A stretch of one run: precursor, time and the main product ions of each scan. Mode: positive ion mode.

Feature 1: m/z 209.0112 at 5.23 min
125.0964 33
135.1176 28
149.0239 31
153.1270 48
191.0675 22
191.9987 30
192.9816 96
193.9792 83
194.9767 100
195.9779 42
197.8358 25

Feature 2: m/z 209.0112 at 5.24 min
85.0930 4
94.9483 3
109.0593 4
113.0917 2
135.1067 3
149.0349 24
151.0124 3
153.1198 10
166.9599 24
181.1159 2
191.1236 50
192.8608 100
193.9624 72
194.9853 41
195.8731 2

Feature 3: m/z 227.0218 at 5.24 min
123.0809 15
148.0564 14
211.0251 100

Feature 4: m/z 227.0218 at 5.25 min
123.1076 5
167.0794 6
169.1413 15
182.0499 3
191.1385 13
209.1259 39
210.1586 30
211.0813 100
212.1264 3
213.0011 14

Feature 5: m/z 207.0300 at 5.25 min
165.1136 6
192.9803 11
207.0324 100

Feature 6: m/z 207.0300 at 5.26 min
165.1591 8
189.1516 3
192.9657 100
194.0758 2

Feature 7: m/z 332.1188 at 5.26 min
106.1425 34
133.1645 45
145.1036 81
147.1005 59
178.9994 36
186.0577 100
187.0610 57
188.0532 55
209.9308 41
224.2094 41
250.1781 36
252.9217 42

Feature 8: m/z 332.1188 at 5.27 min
126.9913 10
136.9365 9
146.0671 9
181.0540 10
197.1499 6
202.0983 5
203.0964 8
208.9922 5
223.2617 5
227.0439 6
233.1744 7
250.1834 7
251.0271 15
255.0255 11
270.1580 24
272.1575 7
273.0836 5
287.2289 7
296.0671 8
297.1095 14
314.1786 53
315.1529 100

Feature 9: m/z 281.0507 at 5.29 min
108.9794 3
111.0591 7
147.1895 4
165.2042 4
175.1981 11
193.1772 4
198.9315 3
205.9204 13
207.1943 22
222.9748 3
245.1647 6
262.1413 8
263.1978 100
264.7839 17
267.0801 29

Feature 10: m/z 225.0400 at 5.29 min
190.9939 3
209.0287 100
211.0083 15

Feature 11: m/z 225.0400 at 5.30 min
207.0709 5
208.9617 100
209.7619 5
211.0125 17

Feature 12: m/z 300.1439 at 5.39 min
163.1053 2
240.1440 100
240.9023 3
244.9753 3
265.0471 2
269.1882 3
283.0739 7
285.1144 8

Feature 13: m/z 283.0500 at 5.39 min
133.0851 1
174.1254 1
209.0788 1
267.0159 1
283.0483 100

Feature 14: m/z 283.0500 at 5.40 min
109.1042 5
123.1265 16
133.0872 23
139.0235 10
167.1243 5
177.2068 15
195.0275 8
219.2207 5
221.0890 7
225.2147 11
233.2719 4
235.0191 5
237.2942 20
239.2436 5
241.1285 10
245.1225 5
247.1987 22
265.1904 100
266.1989 12
266.9868 19
267.9785 5
269.0007 7

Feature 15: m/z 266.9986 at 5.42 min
102.0765 8
109.0837 6
123.0234 24
125.0252 13
129.0661 23
136.9866 6
149.1212 7
151.1391 8
165.0331 8
168.9910 39
176.0495 28
177.0694 19
179.0938 12
192.9859 7
203.0372 15
207.0207 21
209.0870 20
211.1008 53
221.2113 22
231.1590 19
239.1914 12
249.1648 100

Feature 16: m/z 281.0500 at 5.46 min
123.0368 11
149.0856 3
149.9595 6
151.0587 10
153.0411 6
163.1442 3
183.0448 6
193.1337 8
197.1478 9
205.1147 14
206.0596 20
207.0658 54
221.0172 8
222.0669 7
223.1719 13
235.1552 7
237.1555 4
239.2766 5
245.1977 15
262.1743 10
263.1937 100
264.2230 11

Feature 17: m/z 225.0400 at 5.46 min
94.9078 5
105.0332 13
124.0873 12
125.0704 11
164.9303 14
165.0543 14
165.0901 6
166.9575 57
197.0969 7
207.1025 6
209.0290 100
211.0086 21

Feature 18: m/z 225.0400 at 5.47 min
122.9044 5
124.0596 7
125.1500 7
127.0169 4
139.0627 4
147.1286 4
149.1385 6
149.9747 4
157.1582 3
162.1141 6
164.9768 6
167.1339 5
179.1741 13
182.9710 4
183.9597 3
189.1678 11
197.2242 7
206.1752 4
207.1959 59
208.1117 4
208.9840 100
210.9154 14

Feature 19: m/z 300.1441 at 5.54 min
106.0667 8
140.8599 14
151.0885 2
151.9594 4
164.1119 11
164.8865 11
168.0327 18
192.9136 8
196.9408 3
200.0747 10
218.2576 3
223.1917 4
224.2267 3
227.1786 5
236.1015 3
240.2812 8
246.1855 5
255.2720 12
257.1858 6
272.3382 11
282.1701 78
283.2703 100

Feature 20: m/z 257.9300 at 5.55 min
93.0811 5
99.0845 4
106.9936 8
118.0891 8
137.1174 15
138.1594 10
154.0750 5
158.1914 7
161.1097 15
168.2178 8
172.1653 5
185.0471 6
190.0191 4
196.2161 8
198.2281 7
199.1901 5
215.2668 9
222.7538 5
226.2318 11
239.2709 30
240.2918 52
241.2130 100

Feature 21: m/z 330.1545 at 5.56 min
145.1043 7
165.1136 1
186.0581 12
207.1241 1
258.0974 1
268.2634 3
269.2666 1
330.1554 100

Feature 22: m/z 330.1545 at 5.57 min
145.1312 4
165.0729 3
186.0224 20
206.1607 3
207.0842 100
214.1074 3
244.2832 3
245.1255 5
253.1040 4
258.3132 4
259.1676 2
267.1615 6
268.2883 53
269.2111 21
270.0713 8
271.1356 4
272.0667 9
284.3029 3
287.2263 4
295.1733 6
312.1632 13
313.1138 32

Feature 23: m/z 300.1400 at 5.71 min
93.1019 5
106.0379 3
115.1330 6
165.1942 21
167.9960 11
169.0834 6
183.8662 6
192.1636 18
224.1208 8
229.0660 6
237.0076 7
240.0328 18
241.1432 13
254.2014 6
257.9627 5
264.3214 5
265.3073 12
268.2010 14
271.8477 13
282.2322 75
283.1970 100
283.8610 5

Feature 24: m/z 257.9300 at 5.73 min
74.1077 6
109.0234 12
124.1439 21
128.8832 7
138.1804 34
154.8268 18
156.1142 10
165.2078 10
180.1856 27
182.1772 6
197.9775 47
199.1244 27
210.9611 100
212.2111 36
214.1907 8
216.1451 7
216.9548 50
219.9865 6
221.1708 22
222.2227 6
223.1821 53
229.2720 17

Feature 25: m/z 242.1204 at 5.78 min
59.0541 11
123.0476 13
125.0163 7
130.1356 15
138.0200 13
153.0114 18
165.1336 12
167.1097 21
169.1736 21
181.1342 8
181.9927 56
183.0263 22
196.1193 28
197.1207 22
200.1015 56
201.0036 15
205.9689 8
207.1325 9
213.9974 36
215.0253 9
224.1213 100
225.2170 63

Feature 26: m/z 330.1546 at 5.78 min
124.0872 1
145.1043 8
165.1135 1
186.0581 12
207.1238 2
258.0977 1
268.2632 3
269.2674 1
330.1554 100

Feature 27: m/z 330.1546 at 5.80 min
139.0907 2
145.0922 4
155.0687 4
169.1775 3
186.0282 15
207.1081 100
211.0942 3
213.1049 2
221.0657 2
244.9820 5
254.3150 2
255.1715 2
256.2821 5
268.1965 59
269.2650 36
270.9867 5
272.2611 16
285.1163 3
289.1681 3
312.1949 30
313.2048 32

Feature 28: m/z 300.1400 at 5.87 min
140.0289 5
141.0849 4
149.0490 4
165.0283 6
168.0514 13
177.1221 4
195.1223 6
197.8861 4
200.2305 7
207.0874 4
222.1997 6
227.0856 4
236.1905 8
240.2588 19
254.3099 6
258.1985 24
259.1696 6
264.2025 22
265.2274 6
271.0077 5
281.9944 35
283.2173 100

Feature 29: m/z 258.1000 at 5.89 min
109.0784 4
110.0469 5
113.9920 4
124.0777 9
151.1559 12
165.1310 4
167.9580 8
170.1365 12
181.0615 7
185.0753 8
190.9777 8
194.0827 5
198.0397 4
200.1907 4
209.0333 8
212.2249 4
213.1335 7
215.1094 7
216.0215 3
217.0793 4
240.1329 84
241.1509 100

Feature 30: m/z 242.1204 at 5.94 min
99.0726 3
109.0878 3
116.0776 4
135.0674 3
136.9408 10
138.8981 8
140.1554 8
163.9995 4
169.0060 5
172.1189 7
182.0529 79
184.1412 18
185.0757 13
186.2388 4
198.1835 22
201.1956 5
205.1555 5
206.1785 21
209.9645 5
214.1212 9
224.0699 100
225.0905 33

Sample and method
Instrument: LTQ Velos ETD
Run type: blank
Method: LC-MS/MS lipidomics, positive mode
Study: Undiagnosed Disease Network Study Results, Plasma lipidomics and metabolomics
